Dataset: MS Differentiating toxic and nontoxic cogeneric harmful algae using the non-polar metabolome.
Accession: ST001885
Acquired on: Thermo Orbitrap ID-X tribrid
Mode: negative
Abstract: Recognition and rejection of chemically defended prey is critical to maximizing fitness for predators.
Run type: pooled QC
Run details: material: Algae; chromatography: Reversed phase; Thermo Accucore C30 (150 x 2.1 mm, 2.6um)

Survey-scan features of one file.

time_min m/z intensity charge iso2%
1.45 199.805 3.3e5 - -
1.45 277.145 1.3e5 - -
1.45 451.307 1.1e5 - -
1.45 469.237 1.1e5 - -
1.45 365.269 9.8e4 - -
1.46 1097.713 1.9e5 1 31
1.46 558.327 1.3e5 - -
1.46 391.001 1.2e5 - -
1.46 279.164 9.7e4 - -
1.47 321.174 4.1e5 1 -
1.47 291.197 3.7e5 - -
1.47 395.280 3.0e5 1 -
1.47 645.343 1.6e5 1 -
1.47 357.264 1.5e5 - -
1.47 635.214 1.3e5 - -
1.48 547.269 4.3e5 1 -
1.48 553.340 1.1e5 - -
1.48 317.212 8.7e4 - -
1.49 612.953 4.8e5 1 -
1.49 481.318 1.8e5 - -
1.49 613.359 9.0e4 - -
1.50 478.272 4.3e5 1 -
1.50 323.169 9.5e4 - -
1.50 672.277 8.8e4 - -
1.51 495.334 1.8e5 - -
1.51 773.507 1.2e5 - -
1.51 721.365 1.2e5 1 -
1.51 229.181 1.0e5 - -
1.51 314.168 8.5e4 - -
1.52 580.349 4.3e5 1 -
1.52 511.292 2.0e5 - -
1.52 419.221 1.5e5 - -
1.52 420.229 1.1e5 - -
1.53 823.467 4.0e5 1 14
1.53 567.353 1.1e5 - -
1.54 313.165 4.1e5 - -
1.54 289.181 3.6e5 1 -
1.54 422.230 2.7e5 - -
1.54 671.349 2.5e5 1 -
1.54 556.349 1.9e5 - -
1.54 555.353 1.7e5 - -
1.54 549.266 1.4e5 - -
1.54 611.380 1.1e5 - -
1.54 574.286 9.9e4 - -
1.54 496.337 9.4e4 - -
1.55 625.284 5.3e5 1 -
1.55 409.296 4.0e5 1 -
1.55 671.274 2.3e5 - -
1.55 1018.632 2.3e5 1 -
1.55 422.255 1.5e5 - -
1.55 490.243 1.1e5 - -
1.55 523.329 1.0e5 - -
1.55 597.364 9.6e4 - -
1.55 405.228 9.2e4 - -
1.56 497.313 1.6e5 - -
1.57 446.313 3.7e5 1 -
1.57 967.669 2.7e5 1 17
1.57 772.504 2.4e5 - -
1.57 574.320 1.8e5 - -
1.57 173.435 1.2e5 - -
1.57 1026.482 9.3e4 - -
1.58 538.751 3.0e5 - -
1.58 546.743 3.0e5 1 -
1.58 497.274 1.6e5 - -
1.58 496.306 1.5e5 - -
1.58 403.226 1.1e5 - -
1.59 481.258 9.8e4 - -
1.60 343.227 5.4e5 - -
1.60 463.216 2.5e5 1 -
1.61 353.200 3.4e5 1 -
1.61 358.994 9.7e4 - -
1.62 359.222 1.5e5 1 -
1.62 1067.701 1.2e5 1 -
1.62 308.998 1.1e5 - -
1.62 295.228 8.9e4 - -
1.63 341.212 2.3e5 1 -
1.63 344.231 1.3e5 - -
1.63 1365.976 9.9e4 - -
1.64 383.223 1.5e5 - -
1.64 1097.713 1.4e5 1 -
1.64 477.271 9.6e4 - -
1.65 323.013 1.1e5 - -
1.66 707.344 3.2e5 1 -
1.66 720.345 1.3e5 - -
1.67 736.323 1.1e5 - -
1.67 505.011 9.8e4 - -
1.67 263.166 9.6e4 - -
1.67 651.300 1.8e5 - -
1.67 618.960 1.2e5 - -
1.67 249.150 9.4e4 - -
1.67 299.259 9.1e4 - -
1.68 435.312 1.4e5 - -
1.68 259.002 1.2e5 - -
1.68 895.434 1.0e5 1 -
1.68 455.014 1.0e5 - -
1.68 456.342 9.0e4 - -
1.69 397.227 2.4e5 - -
1.69 1021.502 1.3e5 1 -
1.69 771.381 1.2e5 - -
1.69 440.310 1.1e5 - -
1.70 371.280 3.3e5 1 -
1.70 397.238 2.3e5 1 -
1.70 562.253 2.2e5 - -
1.70 509.349 1.7e5 - -
1.70 569.369 1.5e5 1 -
1.70 441.253 1.0e5 - -
1.70 788.975 9.5e4 - -
1.70 466.295 8.7e4 - -
1.70 501.287 8.6e4 - -
1.71 674.352 4.6e5 1 -
1.71 455.338 3.1e5 - -
1.71 1144.680 2.1e5 1 24
1.71 513.344 2.0e5 1 -
1.71 411.254 1.5e5 - -
1.71 557.369 1.0e5 - -
1.71 537.345 9.9e4 - -
1.71 521.350 9.4e4 - -
1.72 441.323 5.5e5 1 -
1.72 546.345 5.2e5 1 -
1.72 596.336 3.4e5 1 36
1.72 457.318 2.2e5 1 -
1.72 327.191 1.2e5 - -
1.72 546.333 1.1e5 - -
1.72 1730.103 1.1e5 - -
1.72 357.301 9.9e4 - -
1.72 613.395 9.0e4 - -
1.73 439.307 3.5e5 - -
1.73 365.269 3.2e5 1 -
1.73 465.323 1.4e5 - -
1.73 468.342 1.2e5 - -
1.74 327.254 5.7e5 1 -
1.74 539.360 2.0e5 - -
1.74 525.306 1.2e5 - -
1.74 683.401 1.2e5 - -
1.74 625.395 1.1e5 - -
1.74 357.207 9.3e4 - -
1.74 565.374 8.8e4 - -
1.75 559.312 3.6e5 1 -
1.75 423.312 3.2e5 - -
1.75 469.318 1.9e5 - -
1.75 419.032 1.1e5 - -
1.75 393.172 1.1e5 - -
1.75 703.439 1.0e5 1 -
1.75 204.989 1.0e5 - -
1.76 339.254 5.0e5 1 -
1.76 385.259 1.7e5 - -
1.76 355.019 1.1e5 - -
1.76 711.267 1.0e5 - -
1.76 421.220 9.4e4 - -
1.77 577.301 4.3e5 1 -
1.77 666.386 3.9e5 1 -
1.77 525.344 1.5e5 1 -
1.77 673.415 9.4e4 - -
1.77 1023.518 9.2e4 1 -
1.78 250.145 2.1e5 - -
1.78 683.437 9.4e4 - -
1.78 485.280 8.9e4 - -
1.78 837.431 8.8e4 - -
1.79 392.247 3.5e5 1 -
1.79 311.259 2.2e5 1 -
1.79 653.301 8.9e4 - -
1.79 385.296 5.1e5 1 -
1.79 691.349 2.9e5 1 -
1.79 713.951 1.3e5 - -
1.79 473.004 9.5e4 - -
1.80 520.350 2.6e5 1 -
1.80 481.258 1.8e5 - -
1.80 719.365 1.2e5 1 -
1.80 483.295 1.2e5 - -
1.81 379.285 2.2e5 1 -
1.81 313.275 2.0e5 - -
1.81 353.215 1.5e5 - -
1.81 172.830 1.5e5 - -
1.81 424.315 9.0e4 - -
1.82 313.239 3.5e5 - -
1.82 483.333 3.1e5 - -
1.82 383.259 3.0e5 - -
1.82 429.322 1.9e5 - -
1.82 656.401 1.7e5 1 -
1.82 371.316 1.7e5 - -
1.82 341.004 1.1e5 - -
1.83 506.162 1.5e5 - -
1.83 571.288 1.4e5 - -
1.83 581.369 9.0e4 - -
1.83 731.365 9.0e4 - -
1.84 399.312 3.3e5 1 -
1.84 453.323 2.7e5 1 -
1.84 423.236 2.1e5 1 -
1.84 443.338 1.5e5 - -
1.84 857.433 1.2e5 1 -
1.84 641.336 1.1e5 - -
1.84 471.333 1.0e5 - -
1.84 438.331 1.0e5 - -
1.84 156.981 8.6e4 - -
1.85 341.269 5.6e5 1 -
1.85 507.274 3.6e5 1 -
1.85 608.380 2.3e5 1 -
1.85 537.381 1.8e5 1 -
1.85 595.385 1.1e5 - -
1.86 707.470 3.1e5 1 -
1.86 527.360 2.6e5 1 -
1.86 159.975 1.9e5 - -
1.86 909.449 1.3e5 1 -
1.86 701.210 1.1e5 - -
1.86 484.337 9.9e4 - -
1.86 458.236 9.8e4 - -
1.86 706.473 8.5e4 - -
1.87 353.212 4.2e5 1 -
1.87 378.203 2.7e5 - -
1.87 861.434 1.3e5 - -
1.87 449.236 1.2e5 - -
1.87 418.263 1.2e5 - -
1.87 519.274 8.9e4 - -
1.87 276.992 8.7e4 - -
1.88 437.328 3.6e5 - -
1.88 733.380 1.1e5 - -
1.88 395.244 9.9e4 - -
1.88 429.359 8.7e4 - -
1.89 497.349 3.7e5 1 -
1.89 257.213 3.0e5 - -
1.89 461.268 2.1e5 - -
1.89 1049.533 1.4e5 - -
1.89 826.460 1.3e5 - -
1.89 419.302 9.2e4 - -
1.90 553.376 2.3e5 - -
1.90 413.177 1.7e5 - -
1.90 173.435 1.7e5 - -
1.90 583.385 1.6e5 - -
1.90 512.368 1.5e5 - -
1.90 609.400 1.4e5 - -
1.90 1023.732 1.3e5 - -
1.90 384.320 9.2e4 - -
1.91 609.328 5.6e5 1 -
1.91 477.126 4.2e5 - -
1.91 491.194 2.7e5 1 -
1.91 869.548 1.9e5 1 -
1.91 1263.360 1.5e5 1 -
1.91 440.196 1.3e5 - -
1.91 537.184 1.3e5 - -
1.91 1001.387 1.1e5 - -
1.91 935.465 1.1e5 1 -
1.91 755.407 9.9e4 - -
1.91 629.225 8.9e4 - -
1.91 456.342 1.4e5 - -
1.91 571.385 1.3e5 - -
1.91 585.400 1.1e5 - -
1.91 303.200 9.3e4 - -
1.91 515.360 9.3e4 - -
1.91 510.353 8.8e4 - -
1.91 919.414 8.8e4 - -
1.92 307.195 4.8e5 - -
1.92 823.542 2.2e5 1 -
1.92 457.354 1.1e5 - -
1.92 1293.371 9.5e4 1 -
1.92 415.021 8.5e4 - -
1.93 367.231 2.3e5 - -
1.93 963.386 2.2e5 1 -
1.93 170.833 2.0e5 - -
1.93 483.274 1.6e5 - -
1.93 168.836 1.1e5 - -
1.93 383.223 1.1e5 - -
1.93 767.494 1.0e5 - -
1.94 381.301 5.6e5 - -
1.94 373.111 3.7e5 - -
1.94 672.185 3.0e5 1 -
1.94 737.171 2.1e5 1 -
1.94 445.273 1.5e5 - -
1.94 765.535 1.3e5 - -
1.94 407.187 1.1e5 - -
1.95 536.345 3.5e5 - -
1.95 897.372 3.1e5 1 22
1.95 823.443 1.5e5 - -
1.95 402.114 1.1e5 - -
1.95 1247.365 1.0e5 1 -
1.95 449.328 1.0e5 - -
1.96 1299.541 2.1e5 1 -
1.96 264.161 1.6e5 - -
1.96 969.556 9.6e4 - -
1.97 327.254 4.4e5 - -
1.97 1158.551 3.5e5 1 55
1.97 405.017 1.3e5 - -
1.97 861.465 1.2e5 1 -
1.97 176.998 8.8e4 - -
1.98 828.567 3.2e5 1 -
1.98 588.375 2.7e5 1 -
1.98 539.321 1.4e5 - -
1.99 699.381 2.5e5 1 -
1.99 579.390 1.5e5 - -
1.99 417.211 1.3e5 - -
1.99 559.327 1.2e5 - -
1.99 557.405 1.1e5 - -
1.99 241.011 1.0e5 - -
1.99 544.290 1.0e5 - -
1.99 299.259 9.4e4 - -
1.99 568.393 8.6e4 - -
2.00 451.343 5.2e5 - -
2.00 602.352 5.0e5 1 -
2.00 429.286 2.4e5 - -
2.00 716.393 1.4e5 2 -
2.00 1092.723 1.2e5 - -
2.00 543.391 1.0e5 - -
2.00 529.376 8.5e4 - -
2.01 709.384 5.7e5 1 -
2.01 524.337 4.6e5 - -
2.01 511.365 3.7e5 - -
2.01 476.302 2.2e5 - -
2.01 629.348 1.7e5 - -
2.01 669.422 9.3e4 - -
2.01 771.396 9.2e4 - -
2.02 469.354 4.9e5 1 -
2.02 1513.099 3.6e5 1 38
2.02 369.243 3.4e5 1 -
2.02 271.228 3.1e5 - -
2.02 526.334 1.7e5 - -
2.02 1654.088 1.7e5 1 66
2.02 469.030 1.1e5 - -
2.02 479.338 1.0e5 - -
2.02 671.474 1.0e5 - -
2.03 507.370 1.8e5 - -
2.03 1091.720 1.8e5 - -
2.03 1550.895 1.5e5 - -
2.03 474.332 1.2e5 - -
2.03 692.459 1.2e5 - -
2.03 1796.079 1.0e5 - -
2.03 1235.717 8.9e4 2 -
2.03 381.231 2.8e5 - -
2.03 618.385 2.1e5 1 -
2.03 720.400 2.0e5 - -
2.03 1305.710 1.1e5 1 -
2.03 421.260 1.0e5 - -
2.04 497.386 5.1e5 - -
2.04 333.220 2.4e5 - -
2.04 689.247 1.2e5 - -
2.05 450.359 1.0e5 - -
2.06 285.244 1.5e5 - -
2.06 300.992 1.1e5 - -
2.07 789.331 2.8e5 1 -
2.07 734.186 2.4e5 1 -
2.07 482.358 1.4e5 - -
2.07 425.252 1.3e5 - -
2.08 425.258 4.4e5 - -
2.08 467.338 4.3e5 - -
2.08 383.328 3.0e5 - -
2.08 275.202 1.6e5 - -
2.08 627.411 1.6e5 - -
2.08 865.463 1.4e5 - -
2.08 697.453 1.1e5 - -
2.08 561.383 1.1e5 - -
2.08 386.197 1.0e5 - -
2.08 767.495 1.0e5 - -
2.08 552.400 9.4e4 - -
2.09 407.317 3.3e5 1 -
2.09 1269.530 2.4e5 1 55
2.09 665.325 2.1e5 - -
2.09 375.236 1.7e5 - -
2.09 756.490 1.5e5 - -
2.09 401.254 1.1e5 - -
2.09 556.393 1.1e5 - -
2.09 915.383 1.1e5 - -
2.09 410.236 1.0e5 - -
2.09 525.344 8.7e4 - -
2.10 499.365 3.6e5 1 -
2.10 469.285 3.3e5 - -
2.10 440.347 3.2e5 - -
2.10 538.316 3.1e5 - -
2.10 790.511 3.0e5 1 -
2.10 670.417 2.1e5 1 -
2.10 375.127 2.1e5 - -
2.10 567.390 2.1e5 - -
2.10 401.235 1.5e5 - -
2.10 341.306 1.3e5 - -
2.10 584.424 1.3e5 - -
2.10 1465.970 1.2e5 - -
2.10 773.414 1.2e5 - -
2.10 562.359 1.1e5 - -
2.10 559.376 1.1e5 - -
2.10 614.435 9.8e4 - -
2.10 681.421 9.8e4 - -
2.10 746.359 9.6e4 2 -
2.10 505.285 9.2e4 - -
2.11 611.469 5.5e5 1 -
2.11 699.195 5.5e5 1 -
2.11 481.354 4.7e5 - -
2.11 401.164 4.2e5 - -
2.11 159.975 3.7e5 - -
2.11 489.278 3.2e5 - -
2.11 484.373 3.2e5 - -
2.11 611.416 2.7e5 1 -
2.11 513.311 2.7e5 - -
2.11 497.328 2.4e5 - -
2.11 381.247 2.3e5 - -
2.11 987.515 2.0e5 1 -
2.11 156.981 1.9e5 - -
2.11 377.237 1.6e5 - -
2.11 557.336 1.3e5 - -
2.11 373.010 1.3e5 - -
2.11 641.427 1.3e5 - -
2.11 160.974 1.1e5 - -
2.11 741.479 9.8e4 - -
2.11 458.162 9.4e4 - -
